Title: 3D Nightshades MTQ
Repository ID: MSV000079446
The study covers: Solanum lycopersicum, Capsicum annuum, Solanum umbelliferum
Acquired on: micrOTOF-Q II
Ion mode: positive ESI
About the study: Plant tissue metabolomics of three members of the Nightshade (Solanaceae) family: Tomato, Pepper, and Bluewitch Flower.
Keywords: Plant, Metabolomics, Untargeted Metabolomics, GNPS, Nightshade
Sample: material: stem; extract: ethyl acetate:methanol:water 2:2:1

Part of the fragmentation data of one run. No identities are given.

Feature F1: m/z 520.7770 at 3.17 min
{"mz": [95.0829, 97.0330, 123.1065, 127.0395, 137.0596, 145.0463, 147.1172, 161.1312, 241.0678, 253.2194, 255.2090, 267.1068, 273.2249, 289.0639, 297.1140, 363.1191, 398.3427, 414.3349, 416.3505, 417.3532, 418.3557, 439.1454, 449.2071, 449.7035, 511.7627, 512.2681, 512.7474, 520.7741], "intensity": [3, 3, 2, 3, 2, 2, 2, 6, 2, 2, 3, 2, 2, 3, 5, 2, 2, 2, 52, 21, 6, 2, 10, 3, 5, 6, 2, 100]}

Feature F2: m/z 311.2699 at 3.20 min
{"mz": [98.9731, 119.0816, 135.1076, 145.0283, 154.0659, 182.1162, 222.1823, 223.0665, 224.1937, 278.2436, 294.2421, 295.2498, 311.2673], "intensity": [4, 5, 3, 4, 4, 3, 8, 3, 4, 3, 100, 23, 40]}

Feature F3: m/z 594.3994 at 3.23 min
{"mz": [138.1237, 140.1164, 153.0556, 159.1079, 161.1292, 162.1262, 167.0685, 189.1607, 207.0711, 213.1634, 255.2114, 261.1215, 268.1209, 287.0575, 313.0981, 315.2713, 326.6917, 387.1350, 416.3587, 418.1524, 435.2614, 528.7695, 574.4101, 576.3898, 577.3895, 578.4027, 592.4176, 594.3997], "intensity": [6, 5, 6, 8, 16, 5, 5, 6, 6, 5, 17, 5, 5, 9, 5, 4, 5, 5, 6, 4, 6, 6, 10, 31, 10, 9, 100, 84]}

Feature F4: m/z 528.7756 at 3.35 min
{"mz": [115.0392, 126.1286, 145.0507, 161.1348, 255.2103, 416.3537, 417.3539, 456.2005, 457.2043, 457.7065, 458.2093, 462.7540, 463.2534, 518.7438, 519.7668, 520.2666, 520.7631, 521.2611, 528.7722], "intensity": [1, 1, 1, 1, 1, 3, 1, 1, 6, 3, 1, 1, 1, 1, 3, 3, 1, 1, 100]}

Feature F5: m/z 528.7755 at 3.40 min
{"mz": [114.0918, 145.0470, 147.1145, 161.1351, 255.2076, 416.3509, 417.3555, 447.7463, 457.2077, 457.7094, 458.2039, 462.7501, 499.2291, 519.7668, 520.2634, 520.7651, 521.7560, 528.7723], "intensity": [1, 1, 1, 2, 1, 4, 1, 1, 6, 4, 1, 1, 1, 2, 4, 2, 1, 100]}

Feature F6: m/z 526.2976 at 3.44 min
{"mz": [133.0469, 145.0457, 149.1379, 161.1310, 177.0516, 177.1280, 187.1380, 253.1972, 255.2068, 273.2219, 289.0572, 357.1860, 358.1916, 416.3509, 417.3615, 418.3524, 447.7480, 453.7355, 456.1998, 457.2051, 457.7060, 458.2039, 463.2464, 513.3411, 518.7497, 519.7643, 520.2637, 520.7636], "intensity": [7, 10, 8, 14, 7, 7, 6, 8, 7, 15, 11, 8, 6, 67, 26, 7, 9, 8, 14, 100, 42, 10, 7, 6, 9, 71, 51, 32]}

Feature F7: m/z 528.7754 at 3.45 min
{"mz": [119.0867, 121.0977, 127.0375, 161.1327, 255.2109, 416.3516, 417.3598, 456.2027, 457.2049, 457.7061, 458.2036, 519.2402, 519.7668, 520.2618, 520.7653, 521.2649, 528.7724], "intensity": [1, 1, 1, 1, 1, 4, 1, 1, 7, 4, 2, 1, 4, 4, 1, 1, 100]}

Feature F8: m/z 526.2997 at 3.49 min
{"mz": [97.0351, 105.0681, 107.0915, 124.1078, 127.1075, 133.0482, 145.0452, 161.1301, 163.1536, 255.2096, 366.2781, 416.3501, 417.3553, 418.3628, 455.8712, 456.1946, 456.6983, 457.2028, 457.7114, 458.2101, 462.7521, 463.7578, 469.3204, 518.7526, 519.7629, 520.2643, 520.7673, 521.2805], "intensity": [8, 7, 7, 14, 7, 13, 7, 25, 9, 13, 7, 100, 18, 11, 8, 9, 10, 83, 40, 10, 12, 10, 8, 7, 69, 50, 34, 9]}

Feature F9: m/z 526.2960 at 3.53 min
{"mz": [97.0285, 145.0495, 147.1102, 159.1124, 161.1365, 241.0772, 255.2114, 257.0713, 259.0835, 285.7095, 308.1917, 408.2683, 414.3303, 416.3491, 417.3600, 418.3737, 435.2653, 447.7371, 456.2080, 456.6945, 457.2072, 457.7102, 458.2101, 479.1281, 480.1281, 519.7703, 520.2658, 520.7582], "intensity": [13, 11, 12, 9, 15, 9, 20, 10, 11, 8, 8, 8, 8, 100, 17, 12, 12, 13, 13, 14, 95, 49, 8, 12, 8, 49, 89, 41]}

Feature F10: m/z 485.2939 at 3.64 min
{"mz": [120.0502, 121.0229, 140.0674, 149.1413, 158.0800, 177.0544, 202.1046, 226.1618, 227.1707, 237.0217, 255.1735, 279.1984, 295.0864, 319.2352, 337.2453, 338.1035, 338.2462, 357.8411, 388.9622, 407.0195, 412.0335, 412.2812, 413.2802, 430.2945, 431.2921, 470.2784], "intensity": [13, 14, 11, 12, 16, 17, 15, 13, 13, 9, 15, 12, 11, 9, 42, 13, 31, 13, 13, 13, 10, 100, 46, 40, 13, 11]}

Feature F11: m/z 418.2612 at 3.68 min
{"mz": [93.0644, 95.0878, 105.0707, 107.0810, 109.0623, 119.0854, 122.0252, 123.0973, 133.0954, 135.1155, 144.0136, 147.1194, 161.0713, 161.1339, 179.1430, 217.1559, 223.1429, 228.0642, 233.0721, 255.0924, 255.2056, 263.0646, 273.2219, 279.2409, 295.2254, 398.3399, 416.3475], "intensity": [6, 17, 5, 9, 12, 9, 11, 5, 4, 22, 5, 10, 5, 21, 12, 8, 7, 5, 4, 5, 19, 6, 15, 5, 4, 15, 100]}

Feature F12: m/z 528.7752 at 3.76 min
{"mz": [115.0373, 126.1252, 127.0785, 145.0484, 161.1327, 197.1242, 203.1390, 255.2106, 360.1323, 391.2535, 416.3542, 417.3486, 450.2817, 456.2104, 457.2032, 457.7116, 458.2123, 463.2472, 479.1362, 519.7671, 520.2563, 520.7521, 521.2580, 528.7717], "intensity": [1, 1, 1, 1, 2, 1, 1, 1, 1, 1, 3, 1, 1, 1, 6, 3, 1, 1, 1, 5, 3, 2, 1, 100]}

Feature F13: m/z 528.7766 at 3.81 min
{"mz": [115.0398, 121.1139, 126.1271, 147.1125, 161.1278, 173.1288, 255.2080, 256.2106, 260.7633, 347.0859, 350.9284, 416.3512, 417.3529, 456.1886, 457.2024, 457.7094, 458.2112, 479.1391, 518.7628, 519.7651, 520.2616, 520.7659, 521.2568, 528.7706], "intensity": [1, 1, 1, 1, 1, 1, 1, 1, 1, 1, 1, 4, 1, 1, 7, 4, 1, 1, 1, 3, 3, 3, 1, 100]}

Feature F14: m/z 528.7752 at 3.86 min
{"mz": [121.1000, 124.1121, 127.0390, 135.1132, 145.0478, 161.1291, 185.0359, 344.6991, 365.0975, 387.2178, 416.3520, 417.3597, 418.3587, 456.6963, 457.2025, 457.7008, 458.2085, 458.7209, 462.7437, 490.8298, 507.2628, 515.3636, 518.7512, 519.2598, 519.7629, 520.2635, 520.7597, 528.7720], "intensity": [1, 1, 1, 1, 1, 1, 1, 1, 1, 1, 2, 2, 1, 1, 11, 4, 1, 1, 1, 1, 1, 1, 1, 1, 4, 4, 2, 100]}

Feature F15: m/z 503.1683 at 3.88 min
{"mz": [110.0819, 128.0287, 164.0664, 250.1735, 284.0901, 311.1087, 312.0940, 317.1313, 324.1317, 327.1068, 376.2069, 395.1267, 399.1462, 416.3552, 427.1428, 428.1307, 459.1803], "intensity": [13, 19, 19, 24, 14, 16, 23, 13, 16, 15, 19, 50, 14, 26, 100, 22, 27]}

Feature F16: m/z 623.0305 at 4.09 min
{"mz": [125.9894, 212.9129, 245.9421, 248.9809, 269.9383, 274.9317, 287.9505, 289.9421, 290.9267, 309.9579, 329.9592, 331.9556, 351.9625, 371.9666, 373.9656, 393.9702, 413.9762, 415.9717, 455.9894, 457.9933, 475.9939, 477.9864, 528.7747, 529.2764, 540.0032, 541.0034, 558.0139, 623.0324], "intensity": [15, 7, 15, 10, 10, 13, 13, 13, 15, 7, 6, 14, 15, 6, 7, 34, 16, 16, 28, 8, 23, 39, 18, 11, 100, 11, 49, 95]}

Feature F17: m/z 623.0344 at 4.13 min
{"mz": [125.9910, 186.9647, 245.9334, 247.9366, 254.9252, 274.9357, 287.9444, 289.9442, 311.9511, 329.9627, 331.9588, 351.9684, 353.9538, 391.9760, 393.9690, 413.9734, 415.9689, 455.9814, 457.9831, 475.9915, 477.9888, 528.7718, 529.2719, 529.7693, 540.0035, 541.0139, 558.0130, 623.0333], "intensity": [11, 6, 11, 8, 7, 8, 12, 8, 8, 6, 21, 6, 8, 9, 35, 15, 10, 17, 7, 25, 38, 29, 16, 7, 100, 8, 23, 70]}

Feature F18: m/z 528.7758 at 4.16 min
{"mz": [95.0827, 97.0256, 115.0382, 147.1155, 161.1333, 171.0304, 255.2127, 366.8369, 397.2917, 416.3470, 417.3459, 435.2729, 456.1801, 457.2038, 457.7064, 458.2075, 458.7000, 479.1264, 482.3795, 488.1529, 499.2179, 518.7457, 519.7709, 520.2701, 520.7645, 521.2744, 527.2626, 528.7712], "intensity": [1, 1, 1, 1, 2, 1, 1, 1, 1, 4, 2, 1, 1, 7, 3, 1, 1, 1, 1, 1, 1, 1, 3, 4, 2, 1, 1, 100]}

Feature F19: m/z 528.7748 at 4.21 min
{"mz": [97.0634, 124.1071, 126.1250, 127.0310, 145.0483, 147.0435, 147.1148, 246.9926, 255.2104, 287.1341, 305.0444, 333.1877, 416.3519, 417.3501, 432.6576, 457.2072, 457.7108, 458.2112, 458.7237, 469.7100, 471.7015, 511.2493, 519.7585, 520.2633, 520.7518, 521.2755, 526.1175, 528.7729], "intensity": [1, 1, 1, 1, 1, 1, 1, 1, 1, 1, 1, 1, 4, 2, 1, 6, 4, 1, 1, 1, 1, 1, 3, 2, 2, 1, 1, 100]}

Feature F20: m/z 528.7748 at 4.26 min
{"mz": [97.0259, 124.1144, 126.1349, 145.0485, 145.1006, 161.1311, 247.0870, 255.2140, 314.7289, 325.1846, 416.3500, 417.3554, 418.3553, 457.2097, 457.7099, 458.2108, 462.7458, 463.1985, 479.1348, 480.1686, 491.2456, 499.2362, 519.7667, 520.2619, 520.7722, 521.2614, 528.7756], "intensity": [1, 1, 1, 1, 1, 1, 1, 1, 1, 1, 2, 2, 1, 10, 2, 2, 2, 1, 1, 1, 1, 1, 6, 5, 3, 2, 100]}

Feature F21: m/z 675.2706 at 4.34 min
{"mz": [495.1758, 497.1861, 498.1964, 499.1803, 511.1957, 515.1931, 542.1774, 555.1940, 556.1966, 557.2006, 558.2035, 573.2101, 574.2142, 616.2178, 617.2186, 618.2305, 643.2414, 644.2460, 645.2469, 646.2485, 647.2542, 657.2578, 658.2585, 659.2573, 660.2452, 661.2443, 662.2498, 675.2678], "intensity": [1, 4, 2, 1, 2, 1, 1, 3, 3, 3, 1, 3, 1, 2, 1, 1, 12, 19, 12, 5, 2, 11, 8, 3, 10, 7, 3, 100]}

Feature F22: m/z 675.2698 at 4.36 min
{"mz": [497.1791, 498.1878, 499.1876, 511.1973, 512.2043, 515.1906, 555.1896, 556.1947, 557.1989, 558.1976, 573.2015, 574.2088, 616.2158, 617.2211, 618.2232, 630.2325, 643.2376, 644.2460, 645.2496, 646.2504, 647.2485, 657.2559, 658.2612, 659.2560, 660.2441, 661.2448, 662.2409, 675.2653], "intensity": [5, 2, 2, 1, 1, 1, 3, 3, 4, 1, 2, 1, 2, 1, 2, 1, 18, 27, 15, 7, 2, 17, 10, 5, 7, 5, 1, 100]}

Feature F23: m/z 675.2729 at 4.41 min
{"mz": [365.1075, 445.1875, 497.1856, 499.1882, 511.2025, 515.1985, 528.7748, 529.2664, 529.7661, 556.1869, 557.2021, 558.2092, 573.2103, 599.5273, 616.2170, 617.2145, 643.2383, 644.2469, 645.2512, 646.2510, 647.2531, 657.2629, 658.2527, 659.2612, 660.2474, 661.2462, 662.2510, 675.2658], "intensity": [2, 2, 5, 4, 2, 4, 2, 4, 2, 2, 6, 2, 2, 2, 2, 3, 15, 26, 15, 6, 3, 12, 9, 4, 10, 6, 2, 100]}

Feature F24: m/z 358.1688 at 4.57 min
{"mz": [93.0672, 105.0720, 117.0175, 119.0156, 131.0009, 147.0276, 149.0113, 156.0357, 158.9929, 167.0195, 177.0100, 189.0079, 191.0348, 217.0419, 228.0555, 229.0535, 235.0578, 237.0514, 261.0317, 277.1375, 279.0396, 293.0535, 294.0610, 295.0493, 311.0668, 317.1806, 335.1996, 358.1676], "intensity": [11, 14, 19, 12, 37, 37, 25, 99, 18, 30, 32, 11, 22, 13, 100, 21, 11, 23, 26, 81, 17, 23, 12, 11, 37, 44, 13, 58]}

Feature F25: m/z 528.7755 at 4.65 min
{"mz": [124.1102, 133.0984, 161.1247, 195.0058, 202.1051, 215.0690, 216.1333, 247.0927, 294.7888, 321.0932, 329.0695, 333.1526, 335.2572, 338.6554, 346.0862, 358.6502, 389.7051, 409.1655, 416.3539, 455.1929, 457.2130, 457.7033, 458.2003, 499.2389, 519.7698, 520.2555, 520.7567, 528.7711], "intensity": [1, 1, 2, 2, 1, 1, 2, 1, 1, 1, 1, 1, 2, 1, 1, 1, 1, 1, 2, 1, 3, 3, 2, 2, 3, 4, 3, 100]}

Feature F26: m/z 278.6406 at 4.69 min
{"mz": [95.0890, 98.9819, 124.9977, 136.9313, 139.0267, 171.0389, 172.9577, 184.0722, 190.9668, 202.1141, 216.9816, 240.0970, 245.1026], "intensity": [32, 36, 100, 32, 18, 23, 30, 54, 23, 20, 34, 63, 27]}

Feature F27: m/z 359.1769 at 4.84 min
{"mz": [95.0812, 97.0314, 110.9735, 117.0139, 131.0033, 142.9979, 147.0317, 149.0112, 156.0346, 158.9901, 167.0208, 177.0094, 189.0115, 197.1155, 201.0019, 203.0194, 217.0382, 228.0566, 233.0341, 237.0614, 261.0267, 278.1458, 279.0352, 293.0525, 294.0652, 311.0631, 319.1915, 337.2062], "intensity": [9, 9, 13, 12, 39, 9, 18, 23, 71, 17, 24, 9, 16, 10, 13, 19, 11, 36, 16, 16, 16, 100, 21, 65, 9, 35, 21, 34]}

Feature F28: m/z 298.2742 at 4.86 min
{"mz": [91.0552, 93.0691, 94.0661, 95.0847, 105.0664, 107.0813, 117.0729, 120.0924, 121.1004, 202.1052, 222.2354, 250.2520, 251.2645, 252.2583, 262.2508, 267.0987, 280.2611, 281.2625, 282.2929], "intensity": [7, 5, 5, 5, 2, 2, 3, 3, 3, 3, 4, 36, 6, 4, 10, 2, 100, 14, 4]}

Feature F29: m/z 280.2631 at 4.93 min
{"mz": [98.9819, 104.1074, 110.9738, 113.0012, 124.9985, 136.9327, 139.0322, 141.0306, 146.9955, 154.9430, 165.0104, 172.9491, 181.0264, 184.0730, 185.0821, 190.9673, 198.9710, 216.9775, 240.1085, 262.2590], "intensity": [22, 34, 27, 14, 100, 23, 37, 20, 28, 16, 26, 30, 21, 21, 19, 27, 35, 50, 35, 20]}

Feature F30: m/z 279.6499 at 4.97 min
{"mz": [90.9944, 98.9830, 104.1076, 112.9921, 115.9857, 124.9995, 126.0033, 128.9875, 130.0247, 131.0082, 136.9320, 137.0069, 144.0367, 149.0117, 152.0401, 154.9431, 162.9467, 172.9505, 181.0244, 184.0715, 190.9605, 207.9993, 216.9799, 221.0816, 240.1021, 243.0465, 246.9881, 257.1024], "intensity": [15, 32, 62, 26, 14, 100, 13, 23, 20, 18, 34, 14, 17, 33, 15, 35, 29, 63, 16, 51, 38, 17, 53, 17, 93, 13, 13, 17]}

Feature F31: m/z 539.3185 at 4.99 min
{"mz": [146.9834, 184.0713, 317.1937, 337.2733, 338.2881, 359.2594, 375.2478, 384.7755, 483.2491, 484.2531, 536.8118, 537.3030, 539.3123], "intensity": [3, 2, 1, 12, 1, 2, 1, 1, 27, 3, 2, 100, 7]}

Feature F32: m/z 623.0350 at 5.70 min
{"mz": [99.9927, 125.9901, 186.9633, 204.9711, 245.9371, 246.9893, 247.9288, 267.9398, 269.9364, 289.9451, 290.9304, 309.9530, 329.9555, 331.9534, 351.9647, 352.9429, 393.9669, 413.9813, 415.9698, 455.9847, 457.9717, 475.9921, 477.9859, 494.0026, 540.0045, 541.0012, 558.0154, 623.0299], "intensity": [5, 8, 5, 5, 11, 6, 7, 8, 9, 13, 8, 7, 6, 13, 7, 7, 19, 6, 13, 19, 6, 20, 22, 5, 100, 6, 27, 71]}

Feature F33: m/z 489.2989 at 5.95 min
{"mz": [135.0840, 201.0914, 204.9790, 229.1176, 285.7746, 293.1473, 294.1545, 295.1220, 307.1703, 308.1745, 311.1987, 335.1791, 353.0826, 379.2758, 460.3036, 487.3569, 489.2967], "intensity": [6, 11, 8, 8, 6, 90, 28, 4, 4, 18, 7, 4, 6, 12, 5, 12, 100]}

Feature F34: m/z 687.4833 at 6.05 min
{"mz": [91.0568, 95.0849, 107.0859, 109.1029, 112.9997, 119.0884, 123.1147, 135.1166, 169.0260, 184.0742, 239.2388, 247.1469, 261.2160, 262.2174, 263.2373, 293.1479, 307.1750, 313.2752, 314.2780, 335.2544, 473.2736, 489.2947, 490.3035, 573.4846, 574.4913, 575.5000, 576.5091, 577.5067], "intensity": [8, 8, 9, 9, 11, 5, 5, 7, 9, 7, 12, 5, 9, 7, 9, 7, 6, 22, 7, 13, 8, 10, 6, 46, 23, 100, 37, 12]}

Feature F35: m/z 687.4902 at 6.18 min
{"mz": [91.0507, 95.0828, 96.0862, 105.0704, 112.9995, 117.0660, 121.1004, 133.0951, 135.1210, 169.0291, 239.2408, 245.2248, 261.2196, 262.2201, 263.2352, 313.2736, 314.2766, 319.2642, 335.2589, 336.2617, 381.2322, 505.3466, 573.4910, 574.4905, 575.5000, 576.5033, 577.5090, 685.4393], "intensity": [6, 9, 8, 6, 24, 9, 7, 5, 6, 10, 12, 8, 20, 5, 14, 36, 10, 7, 6, 7, 6, 6, 64, 23, 100, 43, 14, 6]}

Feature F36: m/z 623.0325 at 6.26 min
{"mz": [204.9755, 206.9670, 226.9735, 245.9384, 247.0009, 247.9317, 267.9392, 269.9397, 274.9274, 287.9522, 288.9310, 289.9447, 290.9232, 311.9437, 329.9595, 331.9519, 351.9611, 393.9669, 413.9717, 415.9738, 455.9881, 457.9867, 475.9948, 477.9895, 540.0032, 541.0033, 558.0142, 623.0322], "intensity": [8, 8, 9, 8, 7, 11, 7, 14, 7, 9, 7, 18, 8, 10, 7, 13, 12, 25, 17, 21, 21, 8, 18, 42, 100, 9, 34, 93]}

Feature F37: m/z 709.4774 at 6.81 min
{"mz": [93.0658, 95.0845, 109.1022, 119.0868, 134.9799, 147.1123, 169.0220, 263.2365, 319.2546, 337.2737, 338.2742, 379.2838, 433.1577, 447.2542, 451.2185, 453.2350, 573.4877, 574.4788, 575.4976, 576.5096, 577.5216, 595.4725, 596.4681, 597.4845, 598.4901, 599.5027, 600.5040, 601.5110], "intensity": [12, 18, 14, 12, 42, 14, 13, 14, 11, 26, 11, 13, 12, 10, 13, 17, 68, 26, 46, 26, 15, 54, 38, 73, 28, 100, 36, 15]}

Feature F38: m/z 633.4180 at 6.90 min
{"mz": [95.0852, 97.1008, 104.1071, 105.0661, 107.0831, 109.1009, 111.0798, 112.9990, 119.0883, 121.1024, 133.0967, 169.0243, 207.1450, 241.1767, 242.1860, 245.2250, 259.1867, 263.2343, 264.2357, 337.2716, 338.2710, 521.4159, 522.4160, 523.4175, 559.2310, 560.2405, 587.2263, 619.2426], "intensity": [6, 4, 4, 5, 6, 10, 4, 8, 4, 3, 4, 4, 3, 9, 3, 5, 5, 11, 4, 26, 7, 100, 46, 8, 11, 4, 7, 6]}

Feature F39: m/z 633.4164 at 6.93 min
{"mz": [93.0689, 95.0847, 97.0652, 107.0765, 109.0986, 111.0778, 112.9976, 123.1171, 125.0567, 133.1023, 149.1327, 185.1289, 189.1638, 221.1511, 241.1740, 258.1767, 259.1861, 263.2355, 337.2720, 338.2796, 351.2881, 505.3821, 521.4182, 522.4218, 523.4186, 541.3870, 559.2381, 619.2523], "intensity": [5, 16, 6, 4, 5, 4, 20, 10, 5, 6, 10, 4, 5, 4, 6, 5, 5, 9, 46, 6, 4, 4, 100, 30, 9, 5, 13, 7]}

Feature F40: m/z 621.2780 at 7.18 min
{"mz": [445.4765, 446.4828, 447.4870, 448.4887, 461.4792, 473.4952, 474.4942, 475.4998, 476.5053, 487.5048, 488.5076, 501.5322, 506.5351, 519.5255, 529.5421, 533.5760, 534.5787, 535.5823, 540.3317, 561.5902, 562.5929, 563.5974, 565.6147, 589.6014, 590.6052, 593.6342, 594.6374, 595.6392], "intensity": [2, 4, 6, 2, 2, 2, 6, 8, 3, 5, 2, 3, 2, 2, 2, 26, 10, 2, 4, 100, 34, 7, 2, 5, 3, 37, 17, 3]}

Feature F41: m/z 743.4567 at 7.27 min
{"mz": [95.0865, 107.0900, 109.1018, 111.0412, 119.0852, 135.1129, 137.0596, 138.0679, 147.1110, 184.0723, 203.1815, 231.1744, 249.1883, 260.2362, 277.1780, 278.1837, 296.1911, 306.2765, 308.2925, 337.2774, 338.2877, 351.2292, 573.4835, 574.4886, 601.5089, 602.5172, 613.4420, 614.4541], "intensity": [9, 10, 7, 8, 8, 10, 45, 12, 9, 10, 9, 36, 18, 8, 100, 16, 9, 16, 21, 18, 7, 7, 65, 15, 38, 11, 26, 21]}

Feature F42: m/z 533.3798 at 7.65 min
{"mz": [95.0891, 149.1302, 389.2977, 407.3118, 408.3231, 462.2452, 529.7625, 530.4379, 531.3994, 533.3826], "intensity": [7, 8, 10, 100, 28, 6, 7, 17, 8, 17]}

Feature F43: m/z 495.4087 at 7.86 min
{"mz": [107.0876, 123.0827, 125.0572, 126.0625, 127.0740, 139.0741, 140.0806, 203.1374, 223.1333, 289.2542, 319.2982, 320.2977, 347.3293, 348.3351, 356.2997, 373.3069, 375.3480, 389.3726, 399.3609, 403.3517, 417.3723, 418.3771, 427.3534, 445.3653, 446.3699, 447.3798, 477.3923, 478.3914], "intensity": [10, 13, 15, 12, 21, 98, 12, 14, 12, 12, 40, 22, 92, 31, 11, 22, 13, 13, 24, 28, 97, 31, 17, 100, 54, 11, 99, 28]}

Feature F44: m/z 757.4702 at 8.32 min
{"mz": [95.0931, 105.0679, 109.0999, 112.9979, 124.0925, 135.1093, 137.0594, 147.0888, 175.1400, 184.0714, 193.1212, 203.1871, 213.1627, 221.2025, 231.1731, 249.1834, 259.1931, 262.2451, 277.1786, 278.1784, 291.1908, 295.1841, 337.2762, 613.4452, 614.4392], "intensity": [6, 4, 5, 7, 8, 5, 31, 5, 7, 18, 5, 8, 9, 7, 11, 27, 5, 6, 100, 25, 5, 14, 4, 24, 7]}

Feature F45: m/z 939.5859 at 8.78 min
{"mz": [127.0418, 339.2979, 524.1736, 556.1959, 557.1959, 558.1923, 559.1950, 562.8755, 569.1874, 570.2132, 574.2013, 579.1896, 587.2153, 588.2101, 589.1938, 597.1893, 607.1766, 619.2451, 629.2208, 630.2299, 631.2262, 641.2299, 659.3536, 660.3654, 683.3563, 684.3746, 777.5449, 939.5941], "intensity": [8, 8, 10, 100, 50, 34, 8, 8, 11, 10, 11, 9, 16, 7, 7, 11, 8, 9, 34, 23, 22, 8, 12, 7, 23, 16, 8, 84]}

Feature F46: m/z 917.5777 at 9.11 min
{"mz": [465.2225, 480.2467, 503.2385, 504.2482, 521.2468, 522.2551, 531.2257, 547.2200, 552.2674, 553.2639, 565.2386, 566.2419, 567.2427, 579.2552, 580.2584, 581.2607, 607.2457, 608.2531, 639.2744, 640.2715, 641.2745, 659.3607, 660.3538, 799.5494, 843.5194, 886.5463, 915.5955, 917.5658], "intensity": [10, 11, 30, 12, 17, 6, 5, 5, 23, 15, 82, 18, 4, 96, 46, 14, 28, 10, 100, 36, 7, 9, 6, 8, 7, 4, 15, 12]}

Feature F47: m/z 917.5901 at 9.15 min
{"mz": [465.2227, 480.2437, 481.2567, 503.2366, 504.2360, 521.2479, 547.2246, 552.2648, 553.2708, 565.2391, 566.2447, 567.2430, 579.2536, 580.2569, 581.2602, 606.2361, 607.2501, 608.2510, 609.2423, 639.2725, 640.2744, 641.2857, 799.5450, 843.5307, 858.5576, 885.5435, 886.5454, 915.5964], "intensity": [14, 13, 7, 36, 21, 26, 8, 29, 9, 83, 27, 8, 100, 69, 11, 12, 37, 9, 7, 67, 31, 9, 9, 6, 6, 16, 10, 7]}

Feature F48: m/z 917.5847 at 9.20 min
{"mz": [465.2240, 479.2420, 480.2446, 481.2471, 503.2352, 504.2403, 521.2463, 522.2498, 547.2307, 551.2593, 552.2687, 553.2666, 554.2689, 565.2366, 566.2393, 567.2423, 579.2534, 580.2566, 581.2585, 606.2440, 607.2490, 608.2540, 639.2730, 640.2792, 799.5468, 858.5463, 885.5448, 886.5479], "intensity": [19, 6, 21, 5, 45, 14, 31, 14, 17, 6, 36, 15, 5, 77, 32, 5, 100, 65, 12, 21, 60, 23, 70, 24, 12, 8, 20, 11]}

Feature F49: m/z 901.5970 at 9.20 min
{"mz": [460.2149, 485.2192, 486.1976, 487.2470, 503.2345, 515.2300, 531.2285, 532.2426, 533.2385, 541.2233, 549.2359, 550.2568, 558.2180, 559.2238, 560.2314, 561.2261, 563.2600, 564.2592, 565.2670, 575.2599, 590.2464, 591.2543, 592.2549, 593.2585, 622.2675, 623.2781, 624.2890, 625.2772], "intensity": [3, 5, 6, 5, 5, 9, 27, 10, 5, 3, 7, 5, 5, 39, 11, 3, 88, 36, 6, 5, 9, 100, 38, 9, 20, 92, 30, 7]}

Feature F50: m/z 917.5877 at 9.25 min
{"mz": [465.2248, 479.2400, 480.2472, 503.2383, 504.2430, 520.2425, 521.2493, 522.2530, 547.2297, 548.2305, 551.2557, 552.2668, 553.2720, 565.2396, 566.2427, 579.2546, 580.2584, 581.2651, 606.2388, 607.2498, 608.2535, 639.2780, 640.2781, 799.5434, 800.5526, 858.5523, 885.5458, 886.5474], "intensity": [21, 7, 15, 42, 15, 6, 24, 8, 13, 5, 5, 28, 16, 78, 22, 100, 43, 13, 19, 55, 17, 56, 22, 8, 5, 7, 20, 14]}

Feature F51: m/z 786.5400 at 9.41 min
{"mz": [122.0711, 123.0892, 124.0844, 125.0834, 126.0940, 327.0713, 383.1302, 439.2012, 440.1949, 495.2582, 496.2649, 497.2666, 551.3243, 552.3247, 553.3279, 607.3882, 608.3833, 609.3781, 663.4648], "intensity": [2, 26, 100, 10, 3, 3, 4, 12, 6, 41, 5, 5, 30, 7, 2, 8, 4, 3, 2]}
